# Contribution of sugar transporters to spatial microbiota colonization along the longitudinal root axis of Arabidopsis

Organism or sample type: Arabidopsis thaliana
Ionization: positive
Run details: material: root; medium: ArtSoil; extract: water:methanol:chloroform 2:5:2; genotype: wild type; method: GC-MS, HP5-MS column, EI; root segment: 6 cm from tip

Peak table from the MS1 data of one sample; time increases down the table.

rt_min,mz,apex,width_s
20.63,460.942,8.3e3,2
20.63,205.047,7.5e3,2
20.63,267.994,7.3e3,2
20.63,577.107,7.2e3,2
20.63,327.962,5.9e3,1
20.63,413.044,5.8e3,2
20.63,534.958,5.7e3,2
20.63,359.054,5.4e3,2
20.63,145.081,4.7e3,2
20.63,248.982,4.2e3,3
20.63,299.059,3.8e3,3
20.63,280.066,3.6e3,2
20.63,651.124,3.6e3,2
20.63,487.062,3.6e3,2
20.63,532.974,3.2e3,2
20.63,725.139,3.1e3,2
20.63,133.044,5.5e3,2
20.63,225.039,4.6e3,2
20.63,131.062,4.2e3,1
20.64,133.010,4.5e3,7
20.66,190.998,3.9e3,2
20.71,133.015,4.1e3,2
20.72,129.067,3.2e3,6
20.80,133.011,4.6e3,6
20.89,169.063,5.2e3,2
20.90,217.089,1.8e4,18
20.90,361.157,1.7e4,2
20.90,312.111,6.8e3,2
20.90,243.113,4.7e3,2
20.90,271.109,3.5e3,2
20.96,361.156,2.8e4,2
20.96,169.063,6.5e3,2
20.96,271.109,5.7e3,2
20.96,129.067,5.1e3,3
20.96,133.010,4.9e3,9
20.96,129.032,4.0e3,3
20.96,219.095,3.6e3,4
20.97,243.114,4.4e3,2
20.97,450.196,3.6e3,4
20.97,218.098,6.6e3,3
20.98,133.041,3.4e3,3
20.99,277.122,4.2e3,2
20.99,205.090,5.4e3,2
21.00,221.077,7.3e3,2
21.00,295.094,3.2e3,2
21.00,327.014,4.4e3,10
21.02,218.094,3.9e3,2
21.07,129.033,4.2e3,10
21.07,169.063,7.1e3,2
21.07,271.109,6.9e3,2
21.07,129.067,5.8e3,10
21.07,327.016,4.9e3,5
21.07,243.114,4.9e3,2
21.07,332.152,4.1e3,2
21.07,205.095,3.0e3,4
21.08,117.033,3.6e3,10
21.24,219.095,3.0e3,2
21.25,324.147,4.1e3,1
21.25,327.017,5.2e3,10
21.29,173.057,9.9e3,2
21.29,357.123,7.4e3,3
21.29,80.053,3.1e3,2
21.29,189.070,2.4e4,2
21.29,361.155,2.2e4,2
21.29,77.035,2.1e4,2
21.29,119.045,2.1e4,2
21.29,129.067,2.1e4,2
21.29,191.085,2.0e4,2
21.29,331.146,2.0e4,2
21.29,137.055,1.7e4,2
21.29,129.033,1.7e4,2
21.29,169.064,1.5e4,2
21.29,103.053,1.5e4,2
21.29,91.051,1.4e4,2
21.29,319.146,1.4e4,2
21.29,117.034,1.1e4,2
21.29,233.095,1.1e4,2
21.29,159.044,1.1e4,2
21.29,305.131,9.6e3,2
21.29,243.105,8.5e3,2
21.29,143.048,8.1e3,2
21.29,332.150,8.1e3,2
21.29,139.070,7.5e3,2
21.29,89.039,7.4e3,2
21.29,157.063,7.0e3,2
21.29,333.146,6.4e3,2
21.29,190.996,6.4e3,41
21.29,259.108,5.7e3,2
21.29,93.066,5.5e3,2
21.29,203.083,5.4e3,2
21.29,138.062,5.3e3,2
21.29,257.097,4.3e3,1
21.29,306.134,3.8e3,2
21.29,197.072,3.8e3,9
21.29,109.061,3.6e3,1
21.29,291.116,3.6e3,2
21.29,263.104,3.5e3,2
21.29,101.038,3.3e3,3
21.29,215.084,3.1e3,2
21.29,81.031,3.0e3,2
